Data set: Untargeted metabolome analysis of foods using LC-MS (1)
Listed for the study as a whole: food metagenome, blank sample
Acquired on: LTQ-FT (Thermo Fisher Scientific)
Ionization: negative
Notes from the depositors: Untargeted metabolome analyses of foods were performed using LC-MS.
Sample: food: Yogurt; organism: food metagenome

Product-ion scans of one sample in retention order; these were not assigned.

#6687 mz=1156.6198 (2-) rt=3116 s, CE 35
{"mzs": [1135.3236, 1113.3264],
 "intensities": [100, 35]}

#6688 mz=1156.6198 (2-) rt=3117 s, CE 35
{"mzs": [1136.0043, 1135.3738, 1114.3633, 1113.7036],
 "intensities": [100, 9, 24, 20]}

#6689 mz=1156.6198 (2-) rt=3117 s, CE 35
{"mzs": [1136.6411, 1136.0333, 1115.2498, 1114.5347],
 "intensities": [100, 25, 4, 50]}

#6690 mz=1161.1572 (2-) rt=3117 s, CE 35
{"mzs": [1884.9711, 1883.9470, 1589.9066, 1571.9022, 1571.0157, 1541.8136, 1540.8956, 1153.7588, 1142.2487, 1141.3983, 1140.7886, 1103.8313, 1094.8622, 1053.1057, 999.8013, 998.9874, 996.8740, 990.2711, 978.1307, 940.1686, 770.1337, 439.4280],
 "intensities": [18, 9, 8, 17, 10, 9, 11, 39, 15, 100, 11, 12, 13, 10, 32, 87, 9, 37, 9, 8, 9, 12]}

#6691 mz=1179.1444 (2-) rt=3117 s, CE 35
{"mzs": [1995.3373, 1921.9719, 1883.1735, 1873.5372, 1773.8513, 1675.7960, 1159.8208, 1159.2173, 1150.2136, 1148.1946, 1147.3367, 1128.8967, 1127.6829, 1115.0967, 1113.4309, 1069.6604, 1045.1764, 996.9419, 934.8745, 727.4128, 586.4714, 569.7124],
 "intensities": [22, 21, 23, 19, 26, 17, 24, 100, 17, 32, 98, 24, 44, 28, 28, 34, 27, 33, 30, 19, 19, 30]}

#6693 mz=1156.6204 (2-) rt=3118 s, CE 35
{"mzs": [1136.7075, 1135.9199, 1135.2312, 1113.9523],
 "intensities": [3, 100, 4, 41]}

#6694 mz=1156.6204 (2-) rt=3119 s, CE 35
{"mzs": [1136.6725, 1136.0713, 1114.8475, 1114.0940],
 "intensities": [100, 15, 36, 13]}

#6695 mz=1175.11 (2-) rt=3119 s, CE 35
{"mzs": [1986.1825, 1977.7401, 1955.8676, 1954.6329, 1921.1058, 1906.6658, 1878.1627, 1873.0902, 1716.9944, 1612.8748, 1566.0333, 1534.6504, 1152.9026, 1144.6100, 1143.7239, 1066.0402, 1011.7570, 1010.3311, 933.8459, 849.9607, 788.4645, 461.3534],
 "intensities": [4, 34, 4, 12, 7, 8, 7, 6, 16, 15, 21, 5, 100, 50, 12, 34, 11, 7, 19, 14, 9, 11]}

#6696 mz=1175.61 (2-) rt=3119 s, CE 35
{"mzs": [1893.0691, 1869.8431, 1859.2343, 1583.8253, 1122.7600, 1003.3058, 966.4788, 461.5699, 416.9090],
 "intensities": [29, 26, 34, 19, 100, 82, 21, 30, 94]}

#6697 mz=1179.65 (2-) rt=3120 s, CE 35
{"mzs": [1998.9324, 1998.2186, 1940.8163, 1929.9393, 1876.4222, 1790.6819, 1787.9764, 1552.5341, 1327.0046, 1163.6060, 1148.3801, 1147.3726, 1136.2692, 1135.6331, 1034.6107, 1033.6442],
 "intensities": [14, 57, 26, 29, 13, 15, 19, 19, 57, 61, 28, 18, 100, 10, 17, 25]}

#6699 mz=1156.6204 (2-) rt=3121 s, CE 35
{"mzs": [1136.2368, 1135.6074, 1114.3068],
 "intensities": [100, 9, 42]}

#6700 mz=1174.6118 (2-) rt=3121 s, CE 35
{"mzs": [1998.7916, 1971.5123, 1959.4969, 1956.5237, 1951.1409, 1945.1298, 1916.1432, 1884.7644, 1848.7247, 1745.4608, 1622.3423, 1484.8888, 1156.8966, 1152.8793, 1068.6511, 1021.3101, 1019.5365, 1004.2087, 993.0975, 358.2239],
 "intensities": [15, 16, 7, 20, 28, 9, 15, 100, 8, 11, 53, 13, 40, 66, 14, 39, 20, 40, 20, 16]}

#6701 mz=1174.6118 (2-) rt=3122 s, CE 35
{"mzs": [1995.2135, 1987.1002, 1983.4564, 1973.3845, 1933.3339, 1921.0624, 1914.0569, 1909.9500, 1897.8165, 1886.8531, 1870.5573, 1756.2375, 1578.4249, 1533.4849, 1166.0632, 1131.6868, 1131.0647, 999.4767, 833.2837],
 "intensities": [10, 10, 9, 13, 47, 18, 6, 8, 8, 12, 29, 12, 12, 66, 23, 26, 34, 100, 23]}

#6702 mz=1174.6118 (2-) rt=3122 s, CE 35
{"mzs": [1995.2885, 1972.6566, 1957.4397, 1886.0549, 1884.9109, 1767.3846, 1754.8959, 1735.5848, 1589.6432, 1587.8243, 1427.8776, 1241.1974, 1156.1133, 1152.0967, 1129.1681, 1112.5521, 1111.1014, 1046.0959, 1010.6874, 820.4437, 684.2312, 440.5728],
 "intensities": [86, 15, 32, 25, 46, 48, 62, 33, 39, 14, 19, 19, 52, 42, 53, 15, 79, 89, 100, 39, 29, 23]}

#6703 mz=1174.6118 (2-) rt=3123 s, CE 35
{"mzs": [1991.3542, 1978.0302, 1975.7177, 1971.6554, 1954.5846, 1931.3864, 1911.1459, 1871.3575, 1845.4861, 1825.6276, 1808.0260, 1800.6603, 1168.5525, 1157.7690, 1154.1780, 1136.3315, 1132.1077, 1069.6069, 701.3083],
 "intensities": [4, 21, 6, 2, 3, 7, 4, 2, 2, 6, 2, 2, 3, 13, 100, 6, 10, 5, 6]}

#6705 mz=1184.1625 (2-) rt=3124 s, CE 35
{"mzs": [1799.9706, 1165.4448, 1162.6920, 1162.0454, 1153.4148, 1140.2236, 1068.3643, 928.1531],
 "intensities": [3, 2, 31, 100, 8, 56, 3, 4]}

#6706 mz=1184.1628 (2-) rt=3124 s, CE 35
{"mzs": [1997.1759, 1166.5760, 1165.9519, 1163.5220, 1162.5605, 1140.5050, 605.7197, 533.4492],
 "intensities": [2, 6, 2, 2, 100, 30, 3, 2]}

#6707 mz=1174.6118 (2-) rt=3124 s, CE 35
{"mzs": [1996.0773, 1992.7278, 1991.5828, 1988.4366, 1983.6077, 1981.2932, 1901.4323, 1846.7185, 1683.2288, 1156.5441, 1152.2147, 1130.6072, 1084.6245],
 "intensities": [14, 18, 17, 10, 18, 8, 7, 14, 46, 80, 100, 7, 30]}

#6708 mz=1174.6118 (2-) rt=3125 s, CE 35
{"mzs": [1986.4506, 1977.1989, 1943.2566, 1917.3036, 999.8494],
 "intensities": [3, 22, 2, 100, 2]}

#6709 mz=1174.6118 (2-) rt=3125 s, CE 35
{"mzs": [1993.1722, 1972.3712, 1933.3495, 1874.5774, 1867.2902, 1809.8973, 1796.2288, 1748.1832, 1722.6409, 1151.6057, 1144.3784, 1143.6211, 1126.1177, 831.7145, 541.4107],
 "intensities": [83, 15, 38, 14, 11, 20, 21, 13, 28, 86, 97, 41, 100, 36, 76]}

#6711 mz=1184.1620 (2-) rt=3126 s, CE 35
{"mzs": [1989.6785, 1980.2714, 1956.5143, 1166.4910, 1165.5557, 1162.7511, 1161.9766, 1153.2415, 1140.2489, 1139.6318],
 "intensities": [3, 9, 2, 2, 8, 5, 100, 4, 5, 13]}

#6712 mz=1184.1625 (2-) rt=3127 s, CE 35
{"mzs": [1994.0482, 1988.1760, 1963.1942, 1950.1761, 1948.2413, 1946.3077, 1232.1660, 1162.5376, 1154.7131, 1140.7727, 1105.6946, 1104.0859, 833.0865, 347.2656],
 "intensities": [2, 2, 2, 2, 11, 3, 3, 100, 11, 11, 2, 7, 5, 2]}

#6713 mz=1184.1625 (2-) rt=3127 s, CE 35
{"mzs": [1981.1063, 1962.0569, 1957.6951, 1926.2239, 1165.4706, 1161.6865, 1152.9508, 1148.6443, 1140.9850, 1139.6791, 1122.3893, 1104.2712, 1087.6996, 527.5846],
 "intensities": [2, 3, 6, 7, 23, 100, 23, 10, 13, 17, 2, 2, 4, 3]}

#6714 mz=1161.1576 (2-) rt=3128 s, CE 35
{"mzs": [1884.0402, 1882.9421, 1588.8751, 1587.8617, 1570.8427, 1569.8063, 1552.8108, 1540.6942, 1539.6971, 1141.2439, 1140.4531, 1138.4641, 1103.4351, 1094.3799, 1052.3904, 998.8192, 998.1030, 989.4646, 876.1724, 721.2144, 683.4791, 439.2945],
 "intensities": [14, 20, 15, 20, 18, 25, 14, 16, 16, 19, 93, 25, 13, 19, 23, 60, 100, 25, 32, 15, 18, 16]}

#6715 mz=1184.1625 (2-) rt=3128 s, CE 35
{"mzs": [1999.8448, 1931.4620, 1826.6407, 1803.8275, 1666.9174, 1163.7892, 1163.1116, 1162.0227, 1154.3318, 1141.5748, 1140.9575, 1139.6660, 1100.9246, 766.2739, 528.8947],
 "intensities": [7, 2, 5, 6, 5, 14, 100, 4, 13, 41, 26, 13, 4, 4, 12]}

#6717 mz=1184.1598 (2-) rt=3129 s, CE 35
{"mzs": [1995.7242, 1985.2053, 1959.5284, 1797.4872, 1166.7324, 1165.5679, 1162.8190, 1162.0615, 1153.5236, 1140.2509, 817.6868],
 "intensities": [4, 12, 2, 5, 4, 5, 7, 100, 13, 34, 2]}

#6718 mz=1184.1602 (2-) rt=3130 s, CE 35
{"mzs": [1984.5774, 1162.5870, 1149.1809, 1140.4954, 1127.6023, 566.3611],
 "intensities": [5, 100, 3, 15, 3, 2]}

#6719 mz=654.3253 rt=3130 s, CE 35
{"mzs": [636.5521, 610.4716, 543.3438, 525.3908, 523.2092, 481.2236, 479.3728, 441.2272, 357.3412, 340.2477, 314.2668, 313.1149, 295.2159, 209.1927, 196.1350, 184.1048],
 "intensities": [2, 2, 3, 14, 5, 3, 3, 14, 6, 25, 2, 100, 4, 2, 2, 2]}

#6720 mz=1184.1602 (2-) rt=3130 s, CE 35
{"mzs": [1978.0477, 1942.5541, 1165.6376, 1161.5347, 1139.4227, 1038.1696],
 "intensities": [100, 3, 6, 61, 10, 3]}

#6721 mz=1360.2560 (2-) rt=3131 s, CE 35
{"mzs": [1338.1589, 1316.2738],
 "intensities": [100, 32]}

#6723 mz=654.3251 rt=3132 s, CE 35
{"mzs": [636.5003, 610.4991, 543.5456, 525.4520, 523.3284, 481.4055, 479.3383, 441.3693, 357.3605, 340.3058, 313.1758, 296.2138, 295.1351, 209.1312],
 "intensities": [3, 2, 3, 10, 5, 3, 4, 15, 6, 27, 100, 3, 4, 4]}

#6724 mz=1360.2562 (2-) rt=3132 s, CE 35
{"mzs": [1338.8003, 1338.1157, 1316.1846],
 "intensities": [2, 100, 35]}

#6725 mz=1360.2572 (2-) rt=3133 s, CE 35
{"mzs": [1338.4713, 1337.8542, 1316.5020],
 "intensities": [100, 3, 39]}

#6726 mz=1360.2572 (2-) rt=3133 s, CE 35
{"mzs": [1338.2017, 1316.2917, 1095.1021],
 "intensities": [100, 31, 2]}

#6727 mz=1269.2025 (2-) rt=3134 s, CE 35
{"mzs": [1986.1843, 1247.2628, 1225.2941],
 "intensities": [6, 100, 41]}

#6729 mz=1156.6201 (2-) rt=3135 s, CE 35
{"mzs": [1134.7278, 1112.8164],
 "intensities": [100, 51]}

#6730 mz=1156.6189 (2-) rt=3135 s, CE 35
{"mzs": [1134.5564, 1112.6364],
 "intensities": [100, 52]}

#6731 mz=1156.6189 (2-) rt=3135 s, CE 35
{"mzs": [1134.8812, 1113.0150],
 "intensities": [100, 42]}

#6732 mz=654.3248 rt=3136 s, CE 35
{"mzs": [637.3351, 636.4259, 543.2695, 525.4366, 523.2202, 481.5125, 479.3554, 441.2830, 357.3170, 340.2231, 313.1952, 296.1659, 295.1752, 209.0489, 196.0539, 184.0905],
 "intensities": [2, 2, 3, 11, 4, 4, 3, 18, 7, 30, 100, 3, 4, 3, 3, 2]}

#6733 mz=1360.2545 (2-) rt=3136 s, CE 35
{"mzs": [1338.1920, 1316.2500],
 "intensities": [100, 35]}

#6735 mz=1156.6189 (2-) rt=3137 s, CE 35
{"mzs": [1134.7120, 1112.7794],
 "intensities": [100, 47]}

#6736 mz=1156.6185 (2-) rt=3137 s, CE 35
{"mzs": [1134.5548, 1112.6379],
 "intensities": [100, 50]}

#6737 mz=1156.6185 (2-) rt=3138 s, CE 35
{"mzs": [1134.8599, 1113.8102, 1112.9238],
 "intensities": [100, 2, 37]}

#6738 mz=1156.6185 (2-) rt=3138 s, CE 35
{"mzs": [1135.2639, 1113.3588],
 "intensities": [100, 40]}

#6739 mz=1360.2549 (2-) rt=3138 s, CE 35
{"mzs": [1338.3859, 1316.4954],
 "intensities": [100, 35]}

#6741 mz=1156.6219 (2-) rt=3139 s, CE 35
{"mzs": [1134.7534, 1112.7841],
 "intensities": [100, 45]}

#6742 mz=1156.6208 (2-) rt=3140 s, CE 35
{"mzs": [1134.5594, 1112.6157],
 "intensities": [100, 53]}

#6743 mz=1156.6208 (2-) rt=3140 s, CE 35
{"mzs": [1135.1560, 1134.5132, 1113.2783, 1112.6206],
 "intensities": [100, 73, 39, 30]}

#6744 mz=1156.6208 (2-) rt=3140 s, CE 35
{"mzs": [1135.2714, 1113.8656, 1113.1777],
 "intensities": [100, 12, 28]}

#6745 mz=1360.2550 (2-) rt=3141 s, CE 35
{"mzs": [1338.4282, 1316.5247],
 "intensities": [100, 32]}

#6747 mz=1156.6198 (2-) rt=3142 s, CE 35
{"mzs": [1135.3229, 1113.8293, 1113.1211],
 "intensities": [100, 18, 26]}

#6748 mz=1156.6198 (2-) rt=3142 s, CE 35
{"mzs": [1135.9320, 1135.0966, 1114.1715, 1113.5192],
 "intensities": [100, 3, 29, 13]}

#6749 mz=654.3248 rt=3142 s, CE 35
{"mzs": [637.3570, 610.4991, 526.3668, 525.3710, 523.1688, 481.4022, 479.3040, 442.3171, 441.2366, 357.4080, 341.2559, 340.2863, 314.2016, 313.1544, 296.2992, 295.3644, 209.1039],
 "intensities": [3, 3, 5, 9, 4, 3, 3, 5, 16, 4, 5, 32, 22, 100, 4, 5, 3]}

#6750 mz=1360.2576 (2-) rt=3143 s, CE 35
{"mzs": [1338.1858, 1316.2908],
 "intensities": [100, 53]}

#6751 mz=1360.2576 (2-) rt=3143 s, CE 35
{"mzs": [1338.8446, 1316.8867],
 "intensities": [100, 36]}

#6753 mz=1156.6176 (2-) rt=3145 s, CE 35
{"mzs": [1135.9348, 1135.3167, 1113.8582, 1113.2400],
 "intensities": [100, 21, 40, 4]}

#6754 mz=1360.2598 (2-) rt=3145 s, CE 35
{"mzs": [1342.8955, 1338.2384, 1316.2612, 1307.1597, 1305.0413],
 "intensities": [2, 100, 45, 2, 3]}

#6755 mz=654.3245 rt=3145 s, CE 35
{"mzs": [543.4044, 538.4229, 526.4373, 525.4429, 523.3085, 496.2966, 482.5056, 481.4954, 479.4338, 442.4457, 441.3228, 357.2599, 341.3832, 340.2935, 314.1849, 313.1668, 312.2136, 296.2329, 295.1245, 210.0092, 209.1847, 196.0996],
 "intensities": [3, 3, 3, 7, 4, 2, 3, 6, 3, 5, 10, 3, 7, 38, 28, 100, 2, 5, 5, 2, 3, 2]}

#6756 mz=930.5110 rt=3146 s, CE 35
{"mzs": [913.5248, 912.5829, 799.5042, 755.5184, 703.4304, 702.5093, 658.4581, 589.3963, 573.4186, 572.4997, 571.8143, 556.4231, 539.1923, 538.4568, 485.2361, 467.4610, 461.2203, 458.3219, 425.3940, 357.3074, 340.3002, 328.1725],
 "intensities": [6, 49, 5, 3, 7, 31, 9, 18, 3, 25, 3, 100, 2, 16, 8, 3, 21, 3, 5, 4, 5, 10]}

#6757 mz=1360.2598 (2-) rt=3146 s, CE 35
{"mzs": [1339.1288, 1317.1104],
 "intensities": [100, 38]}

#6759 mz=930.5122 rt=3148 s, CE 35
{"mzs": [912.6707, 799.5661, 755.5090, 703.6319, 702.4622, 658.6609, 589.4659, 572.4370, 557.3632, 556.4403, 538.7730, 538.1479, 485.2495, 462.2502, 461.4006, 458.9890, 458.3104, 425.4221, 387.2340, 357.2510, 328.2935, 310.2234],
 "intensities": [57, 11, 6, 5, 28, 6, 32, 23, 3, 100, 6, 9, 8, 2, 22, 2, 3, 2, 2, 5, 9, 2]}

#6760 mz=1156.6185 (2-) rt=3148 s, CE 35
{"mzs": [1136.1715, 1135.5664, 1114.7122, 1113.9054],
 "intensities": [100, 91, 5, 75]}

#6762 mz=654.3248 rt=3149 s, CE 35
{"mzs": [638.4052, 637.5634, 594.4857, 559.2718, 557.5096, 544.5413, 526.4751, 525.5974, 495.3308, 481.4345, 442.4180, 441.3193, 428.3353, 424.3561, 357.2560, 341.3831, 340.3526, 314.2415, 313.1972, 297.1176, 294.2821, 209.2422],
 "intensities": [5, 15, 10, 5, 5, 4, 7, 17, 4, 6, 5, 15, 4, 4, 11, 6, 32, 53, 100, 9, 4, 6]}
